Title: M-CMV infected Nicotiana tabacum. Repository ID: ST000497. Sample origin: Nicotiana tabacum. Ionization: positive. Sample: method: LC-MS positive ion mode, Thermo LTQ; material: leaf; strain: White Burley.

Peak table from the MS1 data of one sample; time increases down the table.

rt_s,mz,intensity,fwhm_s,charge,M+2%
34,148.8,2.9e5,5,-,-
34,194.8,2.3e5,4,-,-
34,234.0,1.5e5,2,-,-
34,236.8,1.0e5,6,-,-
34,262.8,1.0e5,4,-,-
34,250.0,9.3e4,2,-,-
37,320.9,1.8e5,2,1,-
37,404.8,9.1e4,2,-,-
37,112.0,7.9e4,5,-,-
37,337.0,6.4e4,2,-,-
37,84.9,6.5e4,4,-,-
38,206.9,6.7e5,2,1,-
38,542.7,3.7e5,1,1,-
38,458.7,2.6e5,2,1,-
38,626.7,1.4e5,3,-,-
38,710.6,1.0e5,2,1,-
38,290.9,7.2e5,2,1,-
38,168.8,5.9e5,3,-,-
38,374.8,3.5e5,2,-,-
38,292.9,2.4e5,2,1,15
38,544.7,2.2e5,2,1,19
38,460.8,1.4e5,2,1,25
38,376.8,1.2e5,2,-,-
38,628.8,9.2e4,2,1,-
38,712.6,7.9e4,2,1,27
39,534.6,1.3e5,2,-,-
39,282.9,1.0e5,1,-,-
39,196.9,9.8e4,2,-,-
39,450.8,7.0e4,2,-,-
39,618.6,6.8e4,1,-,-
39,616.7,6.8e4,2,-,-
39,171.0,4.6e5,2,1,14
39,209.0,3.6e5,2,1,18
39,112.9,1.7e5,1,-,-
39,175.2,9.2e4,2,-,-
39,114.9,7.8e4,1,-,-
39,133.0,1.6e6,2,-,-
39,225.1,1.0e6,1,1,-
39,134.0,6.6e5,1,1,-
39,185.0,4.0e5,2,-,-
39,263.1,1.7e5,1,1,-
39,90.0,1.2e5,2,-,-
39,184.1,1.1e5,2,-,-
39,304.2,9.2e4,2,-,-
39,265.1,9.0e4,2,1,11
40,104.0,3.0e6,2,1,9
40,147.0,2.6e6,2,-,-
40,120.0,7.3e5,2,1,-
40,307.0,1.3e5,2,1,-
40,201.2,6.9e4,3,-,-
41,148.0,2.4e6,2,1,-
41,170.0,4.6e5,3,-,-
41,202.0,1.8e5,3,-,-
41,339.2,1.4e5,2,1,-
41,188.0,1.2e5,2,1,-
41,206.1,8.6e4,4,-,-
41,356.3,7.1e4,2,-,-
41,187.2,6.6e4,4,-,-
41,84.0,7.5e4,2,-,-
42,265.1,1.4e5,2,1,-
42,176.1,1.3e5,2,-,-
42,205.1,8.9e5,4,-,-
42,198.0,7.7e5,3,1,3
42,169.1,2.9e5,2,-,-
42,163.0,2.4e5,3,-,-
42,204.2,1.8e5,4,-,-
42,114.1,1.4e5,2,-,-
42,145.0,1.3e5,2,-,-
42,177.1,1.2e5,3,1,-
42,166.1,6.6e4,2,-,-
43,309.2,1.6e5,2,-,-
43,180.1,7.9e4,3,-,-
43,168.1,7.7e4,6,-,-
43,118.0,4.8e5,2,1,-
43,242.2,1.3e5,1,-,-
43,100.1,7.7e4,2,-,-
43,310.2,6.6e4,2,1,4
43,138.1,3.6e5,2,1,-
43,137.0,2.7e5,3,-,-
43,357.4,1.2e5,2,1,7
43,179.2,9.7e4,2,-,-
44,154.1,1.4e5,3,-,-
44,160.1,1.1e5,2,-,-
44,191.2,9.4e4,2,-,-
44,373.4,6.9e4,3,-,-
44,374.3,1.9e5,2,1,8
44,93.0,1.2e5,4,-,-
45,116.0,7.1e5,2,1,-
45,86.0,1.7e5,1,1,-
45,231.0,9.6e4,2,1,-
45,434.1,6.1e5,2,1,4
45,417.0,1.0e5,2,1,5
46,193.1,2.5e5,3,1,-
46,226.2,6.2e5,3,1,-
46,272.1,4.3e5,2,1,-
46,98.0,3.1e5,2,1,-
47,118.1,1.4e5,2,-,-
47,286.1,6.3e5,3,1,3
48,131.1,4.0e5,2,-,-
48,210.1,1.5e6,2,1,2
48,274.2,7.5e4,2,1,12
49,242.1,1.8e5,4,1,-
49,175.2,4.7e5,2,1,3
49,174.2,1.4e5,2,-,-
49,360.1,2.5e6,2,1,3
49,701.9,2.4e5,2,1,6
49,325.2,6.4e4,2,1,6
50,255.2,6.8e5,2,1,2
50,335.2,2.9e5,2,1,3
50,676.9,6.5e4,2,1,9
50,144.1,1.3e5,2,-,-
50,277.3,7.8e4,4,-,-
51,150.1,1.6e5,2,-,-
51,102.0,7.7e5,2,1,-
51,84.0,4.9e5,2,1,-
52,272.2,9.9e4,2,1,-
52,330.1,2.1e5,2,1,-
52,172.1,1.1e5,2,1,-
53,152.0,9.6e5,2,1,-
53,161.1,1.2e5,2,-,-
53,135.0,2.1e5,3,-,-
53,322.0,1.3e5,3,1,6
54,136.0,4.4e6,2,1,-
55,330.2,1.5e5,2,1,4
56,146.1,5.5e5,2,1,-
57,244.1,2.7e5,2,1,-
57,118.0,1.6e6,2,1,1
58,130.1,1.8e5,2,1,-
60,256.1,3.7e5,2,1,3
60,242.1,8.0e4,2,-,-
62,132.1,2.9e5,2,-,-
62,168.0,2.4e5,2,-,-
64,149.1,1.4e6,2,1,-
65,170.0,4.0e6,2,1,1
65,339.0,2.1e5,2,1,2
66,240.2,2.7e5,2,1,-
66,102.1,1.9e5,2,-,-
67,153.0,1.9e7,2,1,5
67,304.9,5.1e5,2,1,12
67,304.2,1.7e5,2,-,-
68,150.1,3.0e5,2,1,-
68,124.1,6.9e4,2,-,-
69,240.2,2.7e5,2,1,-
69,179.1,2.5e5,2,-,-
69,356.0,1.3e5,2,1,-
70,324.1,1.6e5,2,-,-
70,163.1,4.3e7,2,1,1
70,324.8,5.5e5,2,1,-
70,195.1,7.0e4,2,-,-
73,93.0,3.3e5,4,-,-
75,144.2,9.4e4,2,-,-
76,172.2,1.1e5,3,1,15
76,515.4,8.4e4,2,1,10
76,210.0,2.3e6,5,1,2
76,438.0,2.0e5,6,-,-
76,193.0,1.5e5,5,1,-
76,202.2,9.2e5,2,1,4
76,222.1,3.8e5,3,-,-
77,159.1,9.8e4,13,-,-
78,179.1,7.7e5,2,1,-
78,357.3,2.3e5,2,1,-
79,161.1,5.6e6,1,1,-
79,332.3,3.4e5,1,1,3
79,439.0,6.6e4,2,-,-
80,124.1,1.4e5,2,1,-
80,130.0,1.3e5,2,1,-
80,256.2,1.2e5,2,1,-
80,206.1,7.6e4,2,1,-
80,102.1,8.7e4,18,-,-
81,138.1,3.3e6,2,1,1
81,323.1,1.2e5,2,-,-
82,186.1,4.0e6,2,1,2
82,371.1,3.7e5,2,1,7
82,370.5,8.3e4,2,-,-
82,182.1,9.4e5,2,1,3
82,367.1,1.8e5,2,1,5
82,185.2,1.1e5,3,-,-
83,190.2,6.9e4,2,1,-
83,245.1,1.1e6,2,1,3
83,488.9,4.4e5,1,1,4
83,599.5,8.5e4,2,1,6
83,488.3,8.5e4,1,-,-
85,256.1,2.1e5,2,1,5
85,136.0,2.8e5,2,1,-
85,119.0,1.1e5,2,1,-
87,168.1,8.2e4,2,-,-
87,205.0,2.4e5,2,-,-
87,188.1,7.9e4,2,-,-
88,132.0,2.2e6,2,1,-
88,176.1,8.9e4,2,-,-
88,307.0,8.6e4,2,1,13
88,123.1,7.7e4,2,-,-
89,268.1,1.5e5,2,-,-
91,135.1,2.3e7,2,1,1
91,268.9,1.4e6,2,1,2
91,412.9,1.0e5,2,1,5
91,208.0,8.8e4,2,-,-
91,157.1,7.6e4,2,-,-
91,590.2,6.5e4,2,-,-
91,265.9,2.1e5,2,1,-
92,132.1,2.2e6,2,1,-
92,348.2,2.1e5,2,1,5
94,284.1,1.7e5,2,1,-
94,168.1,1.0e5,2,-,-
94,126.0,7.3e4,2,-,-
98,237.8,3.4e5,2,-,-
98,474.4,1.9e5,2,1,7
98,88.1,9.1e4,2,-,-
98,169.1,2.1e5,2,1,-
98,96.1,1.7e5,8,-,-
101,87.9,1.2e7,2,1,-
101,160.9,1.1e5,3,1,-
101,211.0,7.4e4,2,-,-
102,328.1,6.9e4,2,1,-
103,168.0,1.3e5,2,-,-
104,358.1,9.6e4,2,1,-
105,789.6,1.2e5,2,1,14
106,270.1,1.7e5,2,1,5
106,282.2,1.4e5,3,1,-
107,96.2,1.5e5,6,-,-
109,220.1,8.1e5,2,1,6
109,439.0,1.3e5,2,1,13
109,304.1,6.4e4,16,-,-
111,627.6,1.4e5,2,1,8
112,282.2,6.6e4,2,1,-
113,243.3,1.6e5,2,-,-
113,174.1,4.9e6,1,1,1
113,346.2,1.9e5,1,-,-
113,347.1,1.9e5,1,1,-
114,173.2,2.3e6,2,-,-
114,172.2,1.6e6,1,-,-
114,171.2,5.6e5,1,-,-
114,345.2,1.8e5,1,-,-
114,627.6,1.2e5,2,1,10
114,344.2,1.1e5,2,-,-
115,166.0,6.1e6,2,1,1
115,331.0,3.3e5,1,1,4
115,188.1,7.9e4,2,1,-
117,122.0,1.0e7,2,1,1
117,243.0,1.2e5,2,1,-
117,195.0,8.9e4,3,-,-
118,400.0,8.1e4,4,1,8
121,348.2,9.5e4,2,1,-
122,212.1,9.3e4,2,-,-
123,316.3,2.1e5,2,1,4
124,391.3,6.6e4,4,1,-
126,220.1,6.3e5,2,1,-
126,461.1,1.0e5,2,1,7
126,242.1,8.1e4,2,1,-
126,234.2,7.6e4,2,-,-
127,250.2,2.2e5,2,1,-
128,448.4,3.1e5,2,1,4
128,155.2,7.2e4,2,1,-
129,252.1,1.2e5,2,-,-
130,95.7,9.1e4,2,-,-
132,319.3,4.7e5,2,1,3
132,300.5,1.4e5,1,-,-
132,96.1,1.7e5,2,-,-
132,599.6,6.8e4,2,1,10
133,161.0,6.7e5,2,1,-
134,298.1,7.9e4,2,1,-
135,210.1,7.7e6,2,1,2
135,419.2,1.3e6,2,1,5
135,209.1,8.8e5,2,-,-
135,418.4,4.1e5,2,-,-
135,515.2,7.6e4,2,1,-
135,232.2,7.2e4,2,-,-
135,208.3,6.8e4,3,-,-
136,414.2,8.0e4,2,1,-
136,205.1,2.2e6,2,1,1
136,409.0,1.7e5,1,1,4
137,316.3,4.6e5,2,1,3
138,298.2,7.5e4,3,1,-
138,295.2,7.5e4,3,-,-
138,442.1,7.5e4,2,1,-
139,256.1,1.1e5,2,1,-
140,130.1,1.8e6,2,1,-
140,408.0,6.5e4,2,1,-
140,300.3,1.4e5,2,-,-
140,301.2,6.8e4,2,-,-
140,599.5,6.6e4,2,1,-
141,231.2,9.8e4,2,-,-
141,387.0,8.4e4,2,1,11
142,318.2,1.5e5,2,1,5
144,442.2,9.0e4,3,1,4
144,295.2,8.6e4,3,-,-
148,308.3,9.7e4,2,1,-
150,95.6,9.9e4,17,-,-
152,114.0,3.8e5,2,1,-
152,300.2,1.1e5,2,-,-
153,102.1,1.3e5,41,-,-
155,304.1,9.2e4,24,-,-
157,197.1,7.4e5,2,-,-
157,198.1,2.1e5,2,-,-
157,195.9,1.1e5,23,-,-
158,404.0,3.7e5,2,1,-
158,409.2,1.0e5,2,1,-
158,291.3,7.2e4,2,-,-
158,170.1,6.6e5,2,1,-
158,191.1,2.9e5,2,-,-
158,187.1,1.4e5,4,-,-
158,359.2,9.4e4,2,-,-
158,284.1,8.9e4,2,1,-
158,291.0,8.2e4,3,-,-
158,192.1,7.7e4,2,1,-
159,169.1,2.7e6,2,-,-
159,168.2,3.8e5,2,-,-
159,329.2,1.2e5,2,1,-
159,324.2,1.1e5,2,1,-
159,376.1,8.4e4,2,1,5
160,185.1,8.7e6,2,1,-
160,369.0,1.7e6,2,1,3
160,207.1,9.0e5,2,1,-
160,606.2,6.9e4,1,-,-
160,459.4,6.5e4,2,1,-
160,184.4,1.1e6,1,-,-
160,391.1,7.5e5,2,1,4
160,368.2,5.8e5,1,-,-
160,202.0,5.5e5,2,1,-
160,390.3,1.7e5,2,-,-
160,623.1,1.3e5,2,1,10
160,367.5,9.3e4,3,-,-
160,201.1,8.2e4,3,-,-
161,96.2,3.8e5,5,-,-
163,195.9,7.7e4,5,-,-
164,344.3,1.0e5,2,1,-
166,400.1,2.7e5,2,-,-
166,222.1,1.7e5,2,1,-
166,477.9,1.2e5,2,1,-
166,398.2,1.1e5,2,-,-
166,224.1,1.0e5,2,-,-
166,851.8,6.5e4,2,-,-
166,200.1,2.2e7,2,1,-
166,202.1,7.2e6,2,1,-
166,398.8,6.0e5,2,-,-
166,400.9,3.9e5,2,1,19
166,331.2,1.6e5,2,1,9
166,508.1,8.8e4,2,1,-
167,273.0,6.4e4,2,1,-
167,419.3,8.4e4,2,1,-
168,430.4,8.9e4,2,1,21
168,282.2,6.9e4,1,1,-
170,370.1,3.1e5,2,1,5
170,312.1,1.7e5,2,1,9
170,169.1,1.4e5,4,1,-
170,317.2,6.8e4,2,1,10
171,252.1,8.2e4,2,1,-
172,420.2,2.3e5,2,1,7
172,425.2,8.5e4,2,1,-
172,188.1,6.5e4,2,-,-
173,288.2,3.5e5,2,1,5
173,293.2,9.9e4,2,1,18
174,96.1,2.6e5,6,-,-
174,388.4,1.1e5,2,1,20
174,204.2,1.0e5,2,-,-
174,222.0,6.5e4,2,-,-
174,312.1,2.2e5,2,1,-
174,700.1,1.1e5,2,1,13
174,317.3,7.0e4,2,-,-
175,217.2,8.9e4,2,1,-
178,365.3,1.2e5,2,1,-
178,377.3,2.4e5,2,1,5
179,246.0,7.0e6,2,1,1
179,244.1,6.5e6,2,1,-
179,488.8,1.7e5,2,1,-
179,490.8,1.3e5,2,-,-
179,486.8,1.1e5,2,-,-
179,431.4,8.9e4,2,-,-
179,266.1,8.0e4,2,1,-
179,268.1,7.6e4,2,1,-
182,196.1,4.1e5,2,-,-
182,197.1,3.4e5,2,-,-
182,198.1,1.2e5,3,-,-
182,219.2,6.6e4,2,1,-
182,432.3,1.8e5,2,1,7
182,218.1,7.6e4,2,-,-
183,406.2,1.6e5,2,1,6
183,411.4,9.5e4,2,1,20
185,182.1,6.8e4,3,-,-
185,370.1,1.8e5,2,1,-
185,102.1,1.4e5,128,-,-
185,162.1,8.9e4,2,-,-
185,256.2,8.5e4,2,1,14
187,201.2,1.3e5,2,-,-
187,95.6,1.4e5,15,-,-
188,423.3,7.7e4,2,1,10
189,238.3,1.9e5,2,1,-
190,537.2,1.9e5,2,1,7
190,476.4,1.0e5,2,1,-
191,96.1,2.2e5,5,-,-
191,400.2,9.8e4,2,-,-
191,193.1,6.6e4,2,-,-
192,280.1,7.3e4,14,-,-
192,688.2,7.6e4,2,1,-
193,234.1,8.1e6,2,1,2
193,217.2,1.5e6,2,1,2
193,455.1,4.7e5,2,1,5
193,239.1,3.7e5,2,1,-
193,704.2,1.2e5,2,1,10
195,188.1,2.4e5,2,1,10
